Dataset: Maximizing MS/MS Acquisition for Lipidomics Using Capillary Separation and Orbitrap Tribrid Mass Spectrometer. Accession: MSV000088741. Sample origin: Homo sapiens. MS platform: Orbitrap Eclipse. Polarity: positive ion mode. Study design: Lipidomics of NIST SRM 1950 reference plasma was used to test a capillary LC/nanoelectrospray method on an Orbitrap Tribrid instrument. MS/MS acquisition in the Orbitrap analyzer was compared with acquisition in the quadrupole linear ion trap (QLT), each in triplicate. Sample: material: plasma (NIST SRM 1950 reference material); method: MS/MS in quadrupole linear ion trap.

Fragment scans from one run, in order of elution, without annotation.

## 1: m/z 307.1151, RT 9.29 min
56.9620 7
58.9910 6
80.9180 24
82.9540 11
85.0230 9
90.9390 30
99.0470 8
109.0630 6
121.0160 21
123.1631 17
134.9130 7
145.0870 11
148.8991 11
163.0400 8
165.8651 10
168.9861 9
170.9840 37
186.9040 15
188.9981 8
190.9601 36
202.0801 6
213.1700 13
229.0550 11
247.1581 14
249.0051 50
288.8081 9
289.2880 12
307.1170 100

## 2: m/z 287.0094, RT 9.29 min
54.9800 15
62.9150 14
65.0010 20
69.0320 33
80.9490 34
82.9470 100
84.9450 16
90.9740 38
99.0181 61
111.0500 23
123.0171 18
124.9740 12
143.1530 15
145.0161 9
158.8801 12
160.9870 15
166.8060 31
168.9661 10
171.0021 11
182.9170 14
188.9770 36
201.1920 13
209.0141 18
215.0390 12
219.0251 11
229.0630 14
241.0800 14
268.9330 21

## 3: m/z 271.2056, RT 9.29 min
54.9340 14
56.9700 17
58.0470 12
81.0161 26
83.0110 12
84.9830 8
88.0810 15
95.0070 12
99.1150 8
101.9980 16
104.9891 100
117.0410 19
123.0701 30
130.0721 14
135.0340 80
139.0690 9
142.0640 27
145.0261 26
159.1090 10
170.8941 8
197.0730 17
202.0740 11
203.0040 19
211.2081 10
213.0570 11
228.8650 8
242.9340 10
253.0290 20

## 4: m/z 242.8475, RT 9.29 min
43.9050 7
54.9400 6
56.9691 19
57.9511 7
62.0140 20
67.0721 7
81.0291 31
82.9730 12
83.9960 9
85.0060 19
102.0871 100
103.0331 19
106.8910 5
113.1241 9
115.9810 12
123.0760 46
128.1690 6
142.9821 50
144.9660 19
158.9750 8
160.9750 4
169.0281 5
184.8721 17
193.0800 15
200.9040 5
202.1170 32
212.8571 7
216.9960 6

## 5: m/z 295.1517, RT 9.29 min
56.9790 5
73.0360 20
81.0581 7
91.0270 48
102.0390 8
123.1480 10
142.9540 8
158.8761 10
202.1120 11
225.0510 100
227.0150 17
295.1511 10

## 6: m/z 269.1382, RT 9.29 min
54.9750 40
55.8970 10
56.9990 31
58.9711 11
71.0540 15
80.9820 24
82.9340 15
84.0580 12
85.0441 9
93.0291 9
97.0610 10
99.0550 100
100.0461 69
111.0130 10
121.1391 29
122.9210 14
134.0560 30
135.0971 11
138.1010 87
146.9711 10
158.0170 19
170.0480 11
189.8140 10
195.9751 10
210.0580 38
216.2480 10
228.0800 12
252.0301 13

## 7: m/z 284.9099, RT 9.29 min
54.9291 5
56.9190 5
62.9670 6
81.0240 100
83.0371 7
84.0670 24
85.0260 5
88.0220 7
90.8921 24
99.0760 13
102.0191 6
123.1390 11
142.0490 9
143.0410 9
144.1041 5
145.0470 10
148.9540 9
158.9130 6
188.9930 5
201.9730 8
216.7970 5
217.1730 4
226.9560 6
268.9620 15

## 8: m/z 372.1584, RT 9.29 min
72.9551 15
74.0461 5
81.0740 6
91.0831 18
101.0091 10
102.0940 9
111.0471 12
123.1110 23
129.0480 12
130.0031 5
143.1400 13
147.0600 6
148.1051 10
158.0771 20
159.0310 8
176.0681 80
184.1300 6
192.9951 5
202.1010 11
216.1181 24
246.0571 8
250.0820 5
265.1250 8
284.9410 7
285.9840 22
301.9970 5
356.0740 12
372.1610 100

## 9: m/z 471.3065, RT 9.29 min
81.0000 3
84.0230 3
102.0950 44
123.0660 12
128.0921 2
164.8931 5
170.0560 2
184.1520 9
202.0140 7
216.0051 2
270.9970 3
284.2990 3
302.2491 6
324.1301 3
331.0091 8
371.2151 27
424.2740 4
453.2350 3
471.3110 100

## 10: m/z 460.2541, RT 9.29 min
80.9810 11
102.1400 24
123.1051 49
124.1350 27
133.0180 27
148.9230 23
150.9650 13
158.9690 14
167.0320 13
189.0361 14
216.1570 100
217.0491 77
221.0840 13
223.0941 11
225.0231 24
227.0500 19
239.0621 17
240.1760 10
246.0540 75
247.1300 67
255.0750 16
287.0070 11
296.8771 11
300.8860 15
301.2420 12
329.1390 12
360.1901 14
361.1820 53

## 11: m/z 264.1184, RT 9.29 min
80.9871 4
123.1030 5
202.1440 5
203.9990 51
206.1150 7
220.2240 4
222.0620 100
246.2161 5

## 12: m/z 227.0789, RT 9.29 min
54.9650 89
69.0120 5
72.9591 16
83.1021 44
84.9560 7
90.9410 100
95.0331 4
121.0801 5

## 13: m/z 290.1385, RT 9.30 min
80.9750 26
84.1010 12
91.0470 4
95.0250 6
99.0931 9
102.1031 27
104.9641 8
111.1160 4
123.1111 26
143.0610 9
145.0410 16
148.0110 58
149.0901 52
150.0061 5
161.9671 5
163.9780 6
166.1151 32
167.0850 36
168.1110 100
168.9081 10
184.0651 5
193.1381 4
202.0530 31
221.8871 6
246.1641 5
272.3040 6
290.1360 60

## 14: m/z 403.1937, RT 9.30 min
73.0370 14
80.9731 12
91.0441 20
99.1111 100
100.0780 35
123.0390 24
142.9190 11
148.9541 21
166.9900 20
167.9980 14
171.1471 23
185.0680 11
197.1490 24
202.0920 18
221.0840 29
222.0480 40
225.0430 67
226.1131 79
238.9420 17
239.2660 18
240.0520 53
255.0040 13
295.0091 18
296.0490 62
300.0910 40
314.1170 24
329.1940 12
345.0941 12

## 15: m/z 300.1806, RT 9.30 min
57.0271 4
81.0471 10
86.0581 100
115.0150 7
123.1001 41
143.0910 12
158.9790 5
168.1280 5
176.0560 7
193.0341 5
202.1380 11
216.1440 14
250.1651 5
282.0800 7

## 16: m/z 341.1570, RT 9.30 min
57.9340 6
72.9781 32
80.9790 16
83.0280 4
91.0130 100
93.0470 6
95.0540 5
99.0410 58
104.9970 6
123.1131 9
133.0350 6
140.1680 5
164.8690 20
177.0561 5
183.0281 6
205.1270 6
208.9500 12
210.9930 5
221.0260 6
244.8531 6
245.2591 4
272.7740 5
273.1210 4
281.0780 7
283.0950 5
323.0211 7
324.9510 22

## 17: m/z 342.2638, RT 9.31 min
56.9711 35
57.9550 10
70.9550 10
73.9561 13
80.9580 18
84.0640 7
86.0910 100
91.0270 23
95.0051 9
99.0880 26
100.0710 14
101.0570 14
102.1370 10
111.0540 10
123.1270 47
142.9511 9
144.0611 8
161.9470 10
164.0130 12
184.1081 9
191.1760 8
202.1190 24
203.0400 8
225.9180 12
282.1830 24
299.9760 32
324.1450 9
325.9760 13

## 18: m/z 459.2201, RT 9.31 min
72.9700 20
82.9481 5
91.0710 19
123.0480 18
133.0331 9
148.9821 65
167.0000 50
181.0181 5
196.7751 6
197.1150 6
202.0521 7
216.1200 18
217.0620 6
221.0630 64
225.0470 100
227.0650 21
239.0630 79
245.1290 6
259.2000 5
269.0020 5
280.9680 11
284.9830 8
295.1130 25
298.3681 5
299.0261 81
313.0410 9
369.0400 15
441.3870 9

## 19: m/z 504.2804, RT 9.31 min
81.0371 19
84.0750 34
97.0230 20
102.1300 100
123.0711 100
140.0751 33
141.9850 45
148.9530 18
159.0240 33
176.1410 34
184.2190 28
189.0030 20
202.0271 25
215.8380 52
216.1560 87
226.1300 19
246.1501 42
290.1900 79
300.0530 34
334.6790 45
345.9521 27
360.1660 27
375.8740 28
404.1580 68
416.0950 19
454.3180 23
468.2010 46
486.2480 19

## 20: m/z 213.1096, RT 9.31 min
54.9021 13
56.9901 16
69.0141 18
80.9971 10
82.9871 17
95.0850 7
97.0540 8
99.0720 13
103.9220 6
107.0630 5
109.0800 9
111.0711 5
113.0690 5
121.1360 10
125.1590 6
131.0491 100
133.0311 9
140.9910 7
143.0221 5
147.0130 34
149.0000 13
151.0521 8
153.0040 6
157.0200 11
167.0421 6
170.1081 5
171.0820 6
185.0990 5

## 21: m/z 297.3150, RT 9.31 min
54.9281 32
57.0421 31
68.9681 19
71.0430 15
72.9861 22
75.1020 8
81.0390 17
85.0180 16
91.0270 33
93.0090 12
97.0940 11
107.1390 14
111.0871 12
121.0671 9
132.9991 49
138.9610 7
164.9550 11
187.1320 8
209.1190 6
225.1261 34
225.9400 12
226.9890 100
229.0220 17
239.1301 9
254.0971 7
266.8560 6
279.3490 6
280.9790 11

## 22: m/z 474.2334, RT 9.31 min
80.9770 19
90.9581 12
102.1020 24
123.1291 83
124.1360 22
134.9840 26
136.9501 20
143.0900 19
159.0260 18
197.0920 11
202.0510 28
216.1860 100
217.1340 57
226.9081 11
255.1430 11
260.1300 48
261.0490 32
291.2691 11
294.9720 17
335.3271 10
346.1911 16
356.9280 10
359.0930 18
360.1390 13
375.1251 12
414.9930 10
429.2071 10
457.0240 14

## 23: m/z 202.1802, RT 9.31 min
43.9281 7
56.9650 6
61.9681 39
84.0971 8
85.0390 9
99.0370 5
102.1031 100
123.1060 7
145.0311 9

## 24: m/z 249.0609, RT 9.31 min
56.9301 60
80.9590 50
83.0160 13
85.0041 15
93.1081 15
95.0651 24
97.0840 19
107.0610 30
109.0830 33
118.0820 71
119.1060 37
121.0160 27
123.1120 26
133.1060 36
135.0121 21
137.0301 22
146.9760 22
149.0610 25
151.1251 12
161.0150 100
165.0791 19
175.0370 14
189.0200 34
190.9900 83
193.0980 87
202.9410 20
220.8591 42
231.0560 59

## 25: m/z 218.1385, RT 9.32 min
45.9030 7
54.9760 15
56.0100 10
60.0050 6
80.9410 17
82.9850 16
84.0590 6
85.0051 17
100.1040 100
101.0240 16
101.9850 7
110.9871 29
112.0601 27
117.0281 6
117.9560 8
128.0181 5
129.0210 7
130.0281 9
142.1000 5
144.0790 5
147.0210 9
154.9890 16
156.0370 60
158.0380 6
160.0101 6
173.9720 19
176.0021 9
200.1940 7

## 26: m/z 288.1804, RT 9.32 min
56.0230 6
57.0080 6
57.9981 10
74.0660 100
81.0371 13
83.0701 13
85.0581 40
87.9410 7
95.0981 11
99.0391 7
100.1121 14
109.1101 5
112.9781 8
119.0890 5
123.0840 23
144.0421 7
144.8970 5
147.1290 21
156.0580 21
162.0821 14
165.0611 15
172.9601 6
202.1200 5
203.1280 7
227.0631 5
242.1350 7
270.0540 14
271.2710 10

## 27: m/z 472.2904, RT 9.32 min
81.0430 12
84.0631 7
85.0590 5
89.0011 5
97.0240 5
99.0170 6
101.0020 10
102.0451 55
103.0570 5
123.0561 47
124.0110 8
133.0460 13
143.0850 6
159.0681 8
164.8770 6
177.2061 5
201.0821 7
216.0741 100
216.8191 6
246.1651 5
258.1341 90
258.8881 6
284.2071 10
292.1301 5
331.1590 10
372.0861 30
414.1350 5
454.1711 8

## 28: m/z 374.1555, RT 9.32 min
73.0730 9
74.0200 5
81.0720 8
84.0041 5
91.0300 10
92.0920 4
102.1251 10
148.0910 11
160.1650 6
174.1880 4
176.0730 100
177.1210 6
178.1000 5
202.2130 6
238.9501 4
246.1281 6
258.0020 4
274.0930 5
285.0960 4
285.9820 4
286.9270 5
287.9111 7
358.0110 7

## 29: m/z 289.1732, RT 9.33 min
57.0690 4
58.0210 6
81.0310 22
82.0580 9
84.9470 6
90.8760 7
95.0740 4
99.0601 8
101.9890 18
105.0251 14
123.0960 25
124.1310 5
143.1201 11
144.9780 15
148.0960 14
148.9690 13
149.9800 9
164.0480 8
166.0290 7
166.9620 8
168.0441 100
169.0141 11
193.1331 5
202.0350 23
272.1540 6

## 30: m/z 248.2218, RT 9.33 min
58.0060 5
69.9771 8
82.9131 4
83.9210 6
85.0830 6
88.0220 11
106.0900 100
145.0680 5
146.1180 4
146.9631 5
163.9400 5
174.0900 5
189.0371 7
189.9951 7
191.0781 6
204.1331 13
229.9290 5

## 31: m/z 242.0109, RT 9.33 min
54.9461 6
56.9490 10
57.9190 7
80.9480 7
83.0820 5
84.0901 5
86.0041 69
98.9480 8
100.9651 11
114.1120 24
123.0441 14
124.1650 5
126.0740 60
127.9630 8
130.1320 4
142.9090 7
157.8530 100
159.0260 6
159.9160 38
164.1010 10
167.9841 36
170.0650 4
176.0360 37
178.0360 6
199.9540 5
214.0840 23
216.0100 85
234.0820 9

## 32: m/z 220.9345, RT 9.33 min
57.0131 4
73.0490 88
91.0390 100
95.0851 5
137.0450 5
163.9900 6
165.0180 6
175.1151 5
203.1700 5

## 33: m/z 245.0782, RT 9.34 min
72.9431 15
80.9051 35
83.0561 40
84.1060 69
84.9231 22
95.0511 16
97.1100 16
99.1111 57
101.0360 15
102.0820 42
104.9530 21
113.1510 17
126.0461 45
133.0600 15
144.1111 30
145.0231 100
162.8900 18
169.9141 18
171.0670 21
181.0730 19
185.0290 29
189.0720 18
199.1600 21
202.1770 35
204.0231 61
217.1931 18
222.1190 29
227.1270 75

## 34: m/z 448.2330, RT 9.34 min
56.9270 10
68.9640 8
71.0830 7
84.9950 7
97.0361 6
99.0400 14
102.1190 9
106.9931 9
117.0710 10
119.1050 100
120.1411 7
128.9810 11
133.0671 9
135.0621 53
148.9450 41
149.9780 16
151.0990 19
167.0050 6
169.1480 6
176.1190 10
210.0291 11
223.0291 6
266.9720 11
284.2040 11
285.1261 6
359.9920 6
361.0560 6
362.0380 6

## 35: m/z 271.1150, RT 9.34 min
54.9741 17
56.9470 19
57.9390 15
81.0190 34
83.0380 17
84.1030 15
88.1120 26
90.9430 12
95.1140 20
97.1000 21
102.0481 18
104.9761 100
117.0460 26
121.1490 13
123.0690 30
130.0630 19
134.9720 87
142.1000 32
144.9680 24
158.0110 12
159.0520 15
197.0620 17
202.0180 15
203.1570 19
211.0500 17
213.0980 25
229.0800 16
253.2090 22

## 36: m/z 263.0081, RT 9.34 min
56.9990 8
69.0521 5
80.9270 42
82.9370 49
95.0030 6
122.9670 7
133.0940 7
134.9930 20
142.8390 5
163.0430 21
163.9780 24
164.8730 13
179.1261 4
203.0730 16
205.0260 12
221.0300 100
245.1111 17

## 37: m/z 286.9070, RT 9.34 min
54.9500 11
62.9460 13
69.0480 17
72.9420 22
80.9650 34
82.9890 69
85.0161 10
90.9280 32
99.0170 100
109.0771 11
111.0791 12
117.0630 14
125.0510 12
142.9200 19
149.1030 11
160.8840 18
166.9070 33
171.0291 11
185.1070 15
188.9691 37
198.9930 10
200.9990 23
213.1210 11
214.9961 18
219.0240 12
229.1340 14
241.0100 13
268.9080 14

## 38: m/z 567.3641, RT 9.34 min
80.8830 9
84.0511 20
99.0360 16
115.0131 8
123.0650 36
166.0130 10
202.1210 41
203.0740 7
216.1580 14
244.2820 7
284.1270 21
284.7640 22
285.3130 16
292.9741 8
336.6630 7
353.7261 10
354.1411 18
385.1350 7
386.3120 10
403.2151 10
428.1511 11
436.3380 7
437.3361 9
467.7510 7
485.1990 15
486.3220 100
507.8840 7
510.2550 7

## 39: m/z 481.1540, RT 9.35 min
80.9480 76
102.1240 34
123.1250 100
133.0441 27
134.9501 43
158.8650 21
164.8731 55
184.0520 27
190.9190 24
196.9281 26
202.1100 32
222.8781 25
226.8540 22
241.9730 21
277.0081 25
286.9001 45
296.9500 27
297.9360 25
301.2070 39
344.8141 38
357.1840 22
364.9050 33
386.6841 23
404.9230 31
413.0041 33
413.4131 27
423.3350 54
463.1041 45

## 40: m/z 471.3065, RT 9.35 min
80.9710 9
84.0450 13
95.1290 9
102.0501 72
102.9330 21
123.0870 57
123.9170 9
128.1690 7
133.1331 14
143.0311 6
159.0271 7
164.9671 8
176.0061 11
184.0551 12
202.1501 12
216.0980 89
218.1251 7
230.9290 10
234.2890 6
258.1891 100
284.2630 10
298.3110 7
331.1360 9
371.1560 9
372.0740 24
390.0710 7
390.4200 7
425.4060 9

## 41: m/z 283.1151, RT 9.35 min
88.0670 39
142.0621 100

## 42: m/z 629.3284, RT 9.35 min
81.0621 8
84.0430 25
102.1000 80
123.0080 43
128.0800 7
162.0141 6
166.0851 8
184.1790 83
202.0900 33
214.0121 6
216.1700 30
241.0971 9
246.1390 88
260.1140 40
299.8871 8
302.0350 16
309.2340 6
324.0800 8
328.1940 100
367.3320 9
371.2600 45
385.3061 57
446.0930 10
468.4741 6
469.9200 6
472.2561 6
489.4720 10
529.3350 44

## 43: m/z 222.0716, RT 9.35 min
73.0281 24
73.9660 17
80.9510 5
91.0331 25
92.0881 15
165.9710 6
204.1131 100

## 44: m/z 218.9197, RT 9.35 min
77.0910 20
82.9601 17
91.0120 6
94.9660 100
104.9970 15
140.9480 37
159.0160 5
164.9380 6
176.9811 9
201.0700 6

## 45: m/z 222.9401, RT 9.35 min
44.9001 4
73.0291 24
75.0370 12
91.0600 18
93.0940 13
100.0770 6
148.9850 100
163.0311 5
167.0470 4
177.1060 8
205.0950 23
208.9090 7

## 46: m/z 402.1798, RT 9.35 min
80.9400 18
91.0040 17
99.0370 100
100.0220 34
123.0870 17
137.0390 7
148.9440 15
167.0121 15
167.9201 8
171.1541 19
185.0520 12
197.0140 11
202.1640 17
202.9990 7
216.9481 8
221.1130 21
222.0170 35
223.0321 9
225.0090 50
226.0320 43
228.0530 9
239.1270 30
240.1720 34
271.0880 9
295.0880 19
296.0710 48
300.1281 13
345.1000 8

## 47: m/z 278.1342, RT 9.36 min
56.9150 5
57.9730 24
80.9581 17
82.9321 6
97.1000 9
99.0850 9
100.1291 5
102.1160 5
115.0670 10
139.1030 6
142.0131 12
159.9111 8
161.9520 12
171.1030 15
184.0311 6
201.9510 13
204.0540 68
205.7850 11
206.1240 26
209.9301 5
216.1000 5
220.1770 11
222.0940 100
232.0971 6
236.1800 24
258.1311 5
259.8250 7
260.1560 5

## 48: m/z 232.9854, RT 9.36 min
56.9751 94
59.0251 54
81.0480 26
82.9820 34
85.0310 26
95.0670 42
96.9720 56
105.0110 45
109.0770 32
119.0981 21
131.1591 26
132.9980 39
135.1510 34
144.9311 30
146.9491 23
149.0760 26
151.1280 23
152.9510 41
158.9890 40
161.0900 21
173.1131 43
175.0430 52
177.0760 57
187.0640 34
191.1071 29
203.1840 22
205.1091 31
215.1100 100

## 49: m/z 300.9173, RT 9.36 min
57.0310 15
58.0190 19
80.9480 28
84.9720 15
86.1021 100
102.1411 41
103.0730 11
105.0410 14
115.0970 12
123.1080 59
124.1190 34
143.1470 29
159.0030 18
160.0190 11
169.1410 14
184.9951 20
202.0710 48
203.1310 14
215.0160 24
216.0580 65
217.1190 20
222.9640 18
227.1370 12
232.9091 13
242.0040 83
243.1440 15
259.9100 15
283.1050 40

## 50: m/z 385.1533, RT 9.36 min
72.9700 22
80.9640 46
91.0040 30
102.0851 28
123.1661 49
135.0420 38
142.9530 45
149.0190 31
166.9380 35
183.0051 27
221.1231 33
223.0470 43
225.1071 63
225.9170 17
226.2820 20
227.0030 100
229.0760 24
239.0350 38
240.0430 16
240.7941 24
241.1810 26
245.8670 15
255.0290 47
271.0920 22
286.9520 16
299.2030 17
301.0130 49
329.0731 20

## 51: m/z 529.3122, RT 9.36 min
80.9680 12
84.0260 12
86.9490 8
102.1030 100
113.0800 10
123.0420 55
142.9540 9
184.1730 22
202.0421 12
216.0190 17
228.0760 11
245.9600 20
285.2791 14
315.1871 9
325.2710 9
328.2580 17
371.0911 9
382.3330 9
388.9980 8
407.4261 8
429.2660 60
469.1400 26
469.4651 11
471.1070 9
471.5690 13
482.2540 8
484.2570 12
511.2600 14
